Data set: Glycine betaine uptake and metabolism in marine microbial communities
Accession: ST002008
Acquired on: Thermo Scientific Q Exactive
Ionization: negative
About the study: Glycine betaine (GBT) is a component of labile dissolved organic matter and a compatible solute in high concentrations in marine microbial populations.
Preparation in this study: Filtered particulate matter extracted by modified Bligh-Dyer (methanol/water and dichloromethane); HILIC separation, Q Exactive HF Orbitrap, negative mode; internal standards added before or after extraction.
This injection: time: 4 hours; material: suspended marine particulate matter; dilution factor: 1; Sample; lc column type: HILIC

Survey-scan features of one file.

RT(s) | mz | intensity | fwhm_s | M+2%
299 | 114.9350 | 5.2e5 | 4 | -
299 | 61.9982 | 2.0e5 | 13 | -
299 | 194.0754 | 8.1e4 | 10 | -
299 | 154.0865 | 1.5e5 | 24 | -
300 | 84.0079 | 2.1e5 | 52 | -
300 | 60.9669 | 1.8e5 | 8 | -
301 | 121.0508 | 2.3e5 | 14 | -
301 | 162.0666 | 1.2e5 | 5 | -
302 | 228.0484 | 1.9e5 | 15 | -
303 | 336.3273 | 1.1e5 | 7 | -
304 | 92.0494 | 9.7e4 | 19 | -
305 | 60.8696 | 6.3e5 | 9 | -
306 | 114.9351 | 5.4e5 | 9 | -
306 | 61.0274 | 2.1e5 | 15 | -
307 | 560.8763 | 1.1e5 | 9 | -
307 | 214.0768 | 9.4e4 | 8 | -
309 | 65.0133 | 6.9e5 | 7 | -
309 | 92.0242 | 6.3e5 | 4 | -
309 | 82.0286 | 5.7e5 | 5 | -
309 | 171.0667 | 5.3e5 | 6 | -
309 | 136.0506 | 5.0e5 | 6 | -
309 | 163.0617 | 5.0e5 | 6 | -
309 | 123.0553 | 4.5e5 | 7 | -
309 | 148.0507 | 4.5e5 | 7 | -
309 | 120.0556 | 4.4e5 | 13 | -
309 | 134.0351 | 4.4e5 | 5 | -
309 | 81.0446 | 4.1e5 | 7 | -
309 | 111.0553 | 3.6e5 | 7 | -
309 | 68.0130 | 2.7e5 | 24 | -
309 | 175.0618 | 1.9e5 | 16 | -
309 | 114.0186 | 1.8e5 | 11 | -
309 | 76.9688 | 1.7e5 | 28 | -
309 | 222.9145 | 8.6e4 | 6 | -
310 | 261.0963 | 2.7e5 | 29 | -
310 | 311.1689 | 1.7e5 | 22 | -
310 | 207.0871 | 8.9e4 | 5 | -
311 | 166.9566 | 1.4e5 | 28 | -
311 | 138.0187 | 1.2e5 | 16 | -
313 | 114.9351 | 5.8e5 | 5 | -
314 | 294.9038 | 2.1e5 | 27 | -
314 | 117.9276 | 1.6e5 | 74 | -
316 | 61.9981 | 1.9e5 | 5 | -
316 | 239.1398 | 1.0e5 | 21 | -
319 | 60.8696 | 5.9e5 | 7 | -
320 | 92.0494 | 1.1e5 | 10 | -
322 | 103.9978 | 1.4e5 | 13 | -
323 | 61.0168 | 2.9e5 | 15 | -
324 | 114.9351 | 5.4e5 | 6 | -
324 | 228.9317 | 3.0e5 | 75 | -
324 | 112.9845 | 9.4e4 | 6 | -
325 | 156.9422 | 8.5e4 | 13 | -
327 | 141.0004 | 1.2e5 | 15 | -
327 | 134.0462 | 4.9e5 | 26 | -
327 | 228.0435 | 2.0e5 | 49 | -
327 | 194.9053 | 1.4e5 | 7 | -
327 | 102.0549 | 1.3e5 | 8 | -
328 | 137.0436 | 2.9e5 | 17 | -
328 | 138.0187 | 1.2e5 | 21 | -
329 | 162.9593 | 2.9e5 | 70 | -
329 | 178.0804 | 1.7e5 | 37 | -
329 | 199.0364 | 1.3e5 | 18 | -
330 | 114.9351 | 6.6e5 | 6 | -
330 | 235.9662 | 1.1e5 | 5 | -
332 | 135.0434 | 1.3e5 | 9 | -
332 | 122.0349 | 7.4e4 | 5 | -
333 | 71.0126 | 4.7e5 | 34 | -
333 | 138.0662 | 1.2e5 | 8 | -
334 | 114.9351 | 6.0e5 | 5 | -
334 | 180.9574 | 2.3e5 | 70 | -
334 | 140.9646 | 1.5e5 | 55 | -
335 | 60.8696 | 6.7e5 | 10 | -
335 | 112.9981 | 1.1e5 | 9 | -
336 | 180.0933 | 3.9e5 | 28 | -
336 | 154.0866 | 1.1e5 | 27 | -
337 | 115.0390 | 1.4e5 | 14 | -
338 | 180.0896 | 2.4e5 | 28 | -
338 | 76.9688 | 1.7e5 | 13 | -
338 | 227.2015 | 1.5e5 | 64 | -
338 | 131.0353 | 2.9e5 | 5 | -
338 | 157.0511 | 2.8e5 | 7 | -
338 | 133.0509 | 2.5e5 | 6 | -
338 | 118.0400 | 2.4e5 | 9 | -
338 | 130.0400 | 2.3e5 | 8 | -
338 | 147.0667 | 2.1e5 | 7 | -
339 | 60.9739 | 1.6e5 | 6 | -
340 | 171.0667 | 3.3e5 | 10 | -
340 | 186.0779 | 2.3e5 | 6 | -
340 | 163.0617 | 2.2e5 | 13 | -
340 | 311.1690 | 1.5e5 | 22 | -
341 | 80.9156 | 1.1e5 | 7 | -
341 | 239.1399 | 1.1e5 | 16 | -
344 | 60.9570 | 2.4e5 | 7 | -
345 | 60.9791 | 1.9e5 | 11 | -
345 | 105.9348 | 1.3e5 | 68 | -
346 | 61.0368 | 1.4e5 | 5 | -
346 | 129.0911 | 1.1e5 | 18 | -
346 | 78.9177 | 1.1e5 | 7 | -
346 | 334.8967 | 8.6e4 | 8 | -
347 | 82.0399 | 5.8e5 | 7 | -
347 | 145.0510 | 5.5e5 | 5 | -
347 | 92.0242 | 5.1e5 | 6 | -
347 | 150.0665 | 4.3e5 | 5 | -
347 | 86.0236 | 3.7e5 | 6 | -
347 | 148.0507 | 3.5e5 | 6 | -
347 | 61.0269 | 3.3e5 | 72 | -
347 | 120.0556 | 3.0e5 | 7 | -
347 | 186.0779 | 2.5e5 | 7 | -
347 | 131.0353 | 2.3e5 | 7 | -
347 | 173.0824 | 2.1e5 | 8 | -
347 | 228.0396 | 2.0e5 | 30 | -
347 | 61.9985 | 1.8e5 | 18 | -
347 | 184.0067 | 1.5e5 | 33 | -
347 | 146.0238 | 1.4e5 | 9 | -
348 | 171.1020 | 7.3e4 | 4 | -
349 | 166.9567 | 1.3e5 | 22 | -
350 | 283.6375 | 9.7e4 | 10 | -
351 | 172.0067 | 3.3e5 | 26 | -
351 | 325.1846 | 1.1e5 | 15 | -
351 | 114.9351 | 6.0e5 | 18 | -
351 | 103.9978 | 1.3e5 | 25 | -
353 | 61.0045 | 4.3e5 | 8 | -
353 | 294.9037 | 1.2e5 | 6 | -
356 | 114.9351 | 6.2e5 | 8 | -
356 | 135.0655 | 1.4e5 | 19 | -
356 | 63.9994 | 1.4e5 | 7 | -
356 | 92.0494 | 1.3e5 | 13 | -
356 | 146.0238 | 9.8e4 | 9 | -
357 | 60.9670 | 2.0e5 | 12 | -
358 | 177.0774 | 1.4e5 | 10 | -
358 | 560.8764 | 1.1e5 | 30 | -
359 | 76.9688 | 1.8e5 | 91 | -
359 | 95.9830 | 1.2e5 | 8 | -
360 | 145.0510 | 6.6e5 | 8 | -
360 | 91.0290 | 6.1e5 | 9 | -
360 | 65.0134 | 6.0e5 | 7 | -
360 | 92.0242 | 5.0e5 | 7 | -
360 | 120.0556 | 3.8e5 | 10 | -
360 | 111.0553 | 3.6e5 | 7 | -
360 | 130.0400 | 3.4e5 | 8 | -
360 | 136.0507 | 3.4e5 | 7 | -
360 | 147.0668 | 3.1e5 | 6 | -
360 | 134.0350 | 3.1e5 | 16 | -
360 | 131.0353 | 3.0e5 | 7 | -
360 | 148.0508 | 2.9e5 | 8 | -
360 | 150.0664 | 2.9e5 | 9 | -
360 | 110.0348 | 2.8e5 | 6 | -
360 | 159.0668 | 2.7e5 | 29 | -
360 | 157.0511 | 2.4e5 | 10 | -
360 | 122.0349 | 2.1e5 | 8 | -
360 | 186.0780 | 2.1e5 | 15 | -
360 | 162.0665 | 1.6e5 | 6 | -
360 | 146.0715 | 1.6e5 | 8 | -
360 | 149.0459 | 1.5e5 | 8 | -
360 | 189.0776 | 1.2e5 | 7 | -
360 | 115.0390 | 1.0e5 | 14 | -
361 | 129.0911 | 1.2e5 | 8 | -
362 | 68.0130 | 3.2e5 | 8 | -
362 | 133.0509 | 2.4e5 | 10 | -
362 | 114.0185 | 2.2e5 | 6 | -
362 | 175.0619 | 1.9e5 | 7 | -
362 | 173.0825 | 1.9e5 | 8 | -
362 | 111.0189 | 1.6e5 | 11 | -
362 | 124.0506 | 1.5e5 | 13 | -
363 | 60.9787 | 1.6e5 | 12 | -
363 | 82.0398 | 5.8e5 | 9 | -
363 | 82.0286 | 4.6e5 | 7 | -
363 | 123.0553 | 3.4e5 | 9 | -
363 | 141.0005 | 8.6e4 | 17 | -
367 | 114.9351 | 5.8e5 | 12 | -
368 | 311.1691 | 1.3e5 | 12 | -
370 | 121.0508 | 3.4e5 | 6 | -
370 | 219.0441 | 1.6e5 | 28 | -
371 | 92.0494 | 1.5e5 | 20 | -
371 | 154.0866 | 1.3e5 | 8 | -
371 | 157.0115 | 8.6e4 | 11 | -
372 | 325.1843 | 9.3e4 | 11 | -
373 | 239.1400 | 1.4e5 | 70 | -
373 | 197.0494 | 1.3e5 | 25 | -
373 | 138.0187 | 1.2e5 | 24 | -
374 | 115.0390 | 1.1e5 | 8 | -
375 | 61.0049 | 2.1e5 | 35 | -
375 | 61.0084 | 1.5e5 | 20 | -
376 | 164.0345 | 1.8e5 | 93 | -
378 | 114.9351 | 5.8e5 | 8 | -
378 | 123.0553 | 1.3e5 | 4 | -
378 | 112.9845 | 8.7e4 | 13 | -
379 | 139.0583 | 5.4e5 | 24 | -
379 | 237.0420 | 7.8e4 | 12 | -
380 | 285.0162 | 1.9e5 | 19 | -
384 | 171.0668 | 2.9e5 | 4 | -
384 | 148.0507 | 1.9e5 | 8 | -
384 | 150.0664 | 1.2e5 | 13 | -
385 | 61.0270 | 2.8e5 | 16 | -
385 | 60.9736 | 1.8e5 | 14 | -
387 | 114.9351 | 5.4e5 | 5 | -
387 | 61.0096 | 1.5e5 | 18 | -
387 | 95.0240 | 9.6e4 | 6 | -
387 | 336.3276 | 9.2e4 | 17 | -
388 | 89.0232 | 4.5e5 | 40 | -
390 | 111.0551 | 1.7e5 | 6 | -
390 | 141.0005 | 8.3e4 | 9 | -
391 | 325.1850 | 8.3e4 | 8 | -
393 | 166.9567 | 1.3e5 | 18 | -
394 | 120.0556 | 6.9e5 | 5 | -
394 | 114.9351 | 5.8e5 | 4 | -
394 | 136.0506 | 5.8e5 | 6 | -
394 | 92.0242 | 5.3e5 | 7 | -
394 | 171.0669 | 5.1e5 | 3 | -
394 | 121.0509 | 5.0e5 | 6 | -
394 | 133.0510 | 4.6e5 | 7 | -
394 | 131.0354 | 4.4e5 | 5 | -
394 | 105.0447 | 4.2e5 | 6 | -
394 | 130.0401 | 4.0e5 | 7 | -
394 | 157.0512 | 4.0e5 | 8 | -
394 | 82.0287 | 3.9e5 | 9 | -
394 | 118.0400 | 3.8e5 | 4 | -
394 | 134.0350 | 3.7e5 | 7 | -
394 | 163.0615 | 3.7e5 | 11 | -
394 | 148.0507 | 3.5e5 | 7 | -
394 | 159.0669 | 3.4e5 | 7 | -
394 | 147.0667 | 3.1e5 | 6 | -
394 | 68.0130 | 3.0e5 | 9 | -
394 | 123.0554 | 3.0e5 | 8 | -
394 | 162.0665 | 2.4e5 | 7 | -
394 | 138.0663 | 2.3e5 | 11 | -
394 | 99.0189 | 1.9e5 | 7 | -
394 | 124.0506 | 1.8e5 | 11 | -
394 | 173.0825 | 1.8e5 | 6 | -
394 | 189.0778 | 1.8e5 | 6 | -
394 | 108.0556 | 1.6e5 | 7 | -
394 | 112.9981 | 1.1e5 | 14 | -
394 | 146.0238 | 1.1e5 | 32 | -
394 | 152.0015 | 9.8e4 | 16 | -
395 | 237.1243 | 5.1e5 | 168 | -
395 | 61.0269 | 3.2e5 | 10 | -
395 | 228.0357 | 1.9e5 | 51 | -
395 | 114.0186 | 1.4e5 | 25 | -
396 | 150.0664 | 2.7e5 | 6 | -
396 | 184.0068 | 1.6e5 | 32 | -
396 | 112.9846 | 1.6e5 | 12 | -
397 | 114.9351 | 5.6e5 | 5 | -
397 | 162.9593 | 2.6e5 | 52 | -
397 | 171.1020 | 9.5e4 | 8 | -
397 | 156.9423 | 8.8e4 | 6 | -
398 | 103.9979 | 1.5e5 | 37 | -
400 | 95.9790 | 9.3e4 | 13 | -
401 | 114.9350 | 5.8e5 | 4 | -
401 | 61.0269 | 2.9e5 | 18 | -
402 | 61.0017 | 6.1e5 | 9 | -
402 | 133.0509 | 2.1e5 | 11 | -
402 | 80.9156 | 1.3e5 | 9 | -
403 | 188.9388 | 3.3e5 | 32 | -
403 | 96.0080 | 1.4e5 | 10 | -
404 | 61.0169 | 2.4e5 | 11 | -
404 | 311.1691 | 1.6e5 | 28 | -
404 | 294.9039 | 1.4e5 | 34 | -
404 | 336.3274 | 1.1e5 | 11 | -
404 | 194.9054 | 1.0e5 | 14 | -
404 | 99.9247 | 9.4e4 | 7 | -
405 | 246.9300 | 2.4e5 | 40 | -
405 | 186.0780 | 1.3e5 | 6 | -
406 | 193.0502 | 1.9e5 | 28 | -
406 | 166.9567 | 1.4e5 | 31 | -
407 | 114.9351 | 5.0e5 | 7 | -
407 | 128.0343 | 7.3e4 | 8 | -
408 | 99.0189 | 8.3e4 | 7 | -
409 | 228.9317 | 2.8e5 | 32 | -
409 | 112.9981 | 1.3e5 | 10 | -
410 | 68.0130 | 2.2e5 | 9 | -
413 | 84.0079 | 2.0e5 | 4 | -
414 | 154.0865 | 1.3e5 | 34 | -
415 | 63.9995 | 2.1e5 | 22 | -
415 | 102.0549 | 1.3e5 | 14 | -
416 | 141.0005 | 1.0e5 | 17 | -
417 | 120.0556 | 4.9e5 | 6 | -
417 | 145.0510 | 4.0e5 | 5 | -
417 | 61.0271 | 3.2e5 | 15 | -
417 | 157.0512 | 2.9e5 | 6 | -
417 | 171.0668 | 2.8e5 | 6 | -
417 | 131.0353 | 2.4e5 | 4 | -
417 | 159.0668 | 2.3e5 | 8 | -
417 | 162.0665 | 1.5e5 | 9 | -
417 | 164.0710 | 1.5e5 | 13 | -
418 | 60.9789 | 2.0e5 | 26 | -
418 | 60.9670 | 1.7e5 | 5 | -
418 | 124.0506 | 1.2e5 | 5 | -
418 | 80.9156 | 8.4e4 | 8 | -
419 | 214.0803 | 2.1e5 | 29 | -
423 | 123.9010 | 2.1e5 | 38 | -
423 | 115.0389 | 9.8e4 | 5 | -
423 | 92.0494 | 8.6e4 | 10 | -
424 | 61.0046 | 2.9e5 | 22 | -
424 | 312.9017 | 1.2e5 | 15 | -
424 | 227.2016 | 1.0e5 | 8 | -
425 | 126.9969 | 3.3e5 | 8 | -
425 | 61.0050 | 2.2e5 | 13 | -
426 | 114.9351 | 4.8e5 | 9 | -
426 | 95.0240 | 1.3e5 | 12 | -
426 | 102.0549 | 1.1e5 | 11 | -
427 | 131.0353 | 6.0e5 | 3 | -
427 | 171.0670 | 5.8e5 | 5 | -
427 | 120.0557 | 5.7e5 | 4 | -
427 | 157.0512 | 5.3e5 | 4 | -
427 | 130.0400 | 5.2e5 | 6 | -
427 | 121.0509 | 4.9e5 | 3 | -
427 | 105.0446 | 4.9e5 | 7 | -
427 | 150.0664 | 3.8e5 | 8 | -
427 | 148.0508 | 3.6e5 | 3 | -
427 | 165.0186 | 3.4e5 | 68 | -
427 | 159.0668 | 3.3e5 | 3 | -
427 | 123.0554 | 3.1e5 | 5 | -
427 | 163.0617 | 3.1e5 | 7 | -
427 | 136.0506 | 2.7e5 | 3 | -
427 | 60.9741 | 1.3e5 | 10 | -
429 | 105.9348 | 1.4e5 | 39 | -
429 | 146.0240 | 7.5e4 | 7 | -
432 | 126.9970 | 5.7e5 | 7 | -
432 | 61.0268 | 2.8e5 | 30 | -
432 | 68.0130 | 2.3e5 | 29 | -
433 | 60.8696 | 6.9e5 | 7 | -
435 | 194.9054 | 1.7e5 | 22 | -
435 | 137.9396 | 1.6e5 | 19 | -
435 | 72.9920 | 1.1e5 | 9 | -
435 | 146.9652 | 8.3e4 | 12 | -
436 | 102.0549 | 1.7e5 | 9 | -
436 | 138.0187 | 1.2e5 | 63 | -
436 | 125.9938 | 1.1e5 | 6 | -
437 | 144.9568 | 9.6e4 | 6 | -
438 | 120.0557 | 4.7e5 | 8 | -
438 | 92.0242 | 2.9e5 | 9 | -
438 | 228.0301 | 2.3e5 | 39 | -
438 | 184.0068 | 1.7e5 | 32 | -
438 | 110.0349 | 1.5e5 | 14 | -
438 | 190.0729 | 1.4e5 | 7 | -
439 | 114.9351 | 4.8e5 | 23 | -
439 | 75.9934 | 1.2e5 | 6 | -
439 | 141.0004 | 9.0e4 | 9 | -
440 | 162.0665 | 2.0e5 | 10 | -
440 | 103.9978 | 1.4e5 | 13 | -
441 | 124.0506 | 1.9e5 | 7 | -
441 | 138.0663 | 1.5e5 | 11 | -
441 | 111.0189 | 8.8e4 | 9 | -
441 | 61.0274 | 2.9e5 | 5 | -
441 | 111.0553 | 1.5e5 | 24 | -
442 | 145.0510 | 6.0e5 | 10 | -
442 | 130.0401 | 5.1e5 | 4 | -
442 | 118.0400 | 4.0e5 | 4 | -
442 | 159.0668 | 3.6e5 | 8 | -
442 | 186.0780 | 3.4e5 | 11 | -
442 | 198.0780 | 2.8e5 | 7 | -
442 | 122.0348 | 1.6e5 | 9 | -
442 | 112.9846 | 1.1e5 | 6 | -
443 | 63.9995 | 1.6e5 | 23 | -
444 | 140.9646 | 2.5e5 | 54 | -
445 | 239.1400 | 1.1e5 | 6 | -
445 | 146.0239 | 9.4e4 | 12 | -
446 | 125.9938 | 1.2e5 | 7 | -
448 | 126.9862 | 2.4e5 | 29 | -
448 | 61.0095 | 1.6e5 | 6 | -
448 | 105.9348 | 1.4e5 | 12 | -
448 | 115.0390 | 1.0e5 | 17 | -
449 | 137.9396 | 1.2e5 | 17 | -
450 | 126.9971 | 5.3e5 | 8 | -
450 | 172.9763 | 9.6e4 | 13 | -
452 | 180.9575 | 3.0e5 | 63 | -
452 | 156.9422 | 2.1e5 | 14 | -
452 | 164.0345 | 1.9e5 | 21 | -
452 | 132.9834 | 1.6e5 | 33 | -
452 | 102.0549 | 1.4e5 | 6 | -
454 | 61.0037 | 2.6e5 | 10 | -
454 | 75.9934 | 1.4e5 | 6 | -
456 | 76.9902 | 1.3e5 | 16 | -
456 | 129.0912 | 1.0e5 | 10 | -
459 | 114.9352 | 4.2e5 | 56 | -
460 | 68.0130 | 5.5e5 | 7 | -
460 | 136.0506 | 5.1e5 | 6 | -
460 | 163.0617 | 4.9e5 | 7 | -
460 | 171.0669 | 4.8e5 | 5 | -
460 | 134.0350 | 4.8e5 | 6 | -
460 | 122.0349 | 4.7e5 | 6 | -
460 | 81.0446 | 4.6e5 | 5 | -
460 | 123.0553 | 4.4e5 | 6 | -
460 | 148.0508 | 4.4e5 | 6 | -
460 | 111.0553 | 4.4e5 | 6 | -
460 | 150.0665 | 4.3e5 | 6 | -
460 | 110.0348 | 4.2e5 | 6 | -
460 | 105.0447 | 4.0e5 | 6 | -
460 | 133.0511 | 3.8e5 | 6 | -
460 | 121.0509 | 3.7e5 | 7 | -
460 | 186.0781 | 3.6e5 | 6 | -
460 | 86.0236 | 3.5e5 | 10 | -
460 | 159.0668 | 3.3e5 | 7 | -
460 | 147.0667 | 3.3e5 | 11 | -
460 | 138.0663 | 3.1e5 | 6 | -
460 | 162.0666 | 3.1e5 | 7 | -
460 | 114.0186 | 2.4e5 | 15 | -
460 | 95.0239 | 1.9e5 | 9 | -
460 | 146.0715 | 1.9e5 | 15 | -
460 | 173.0826 | 1.9e5 | 11 | -
460 | 172.0623 | 1.8e5 | 11 | -
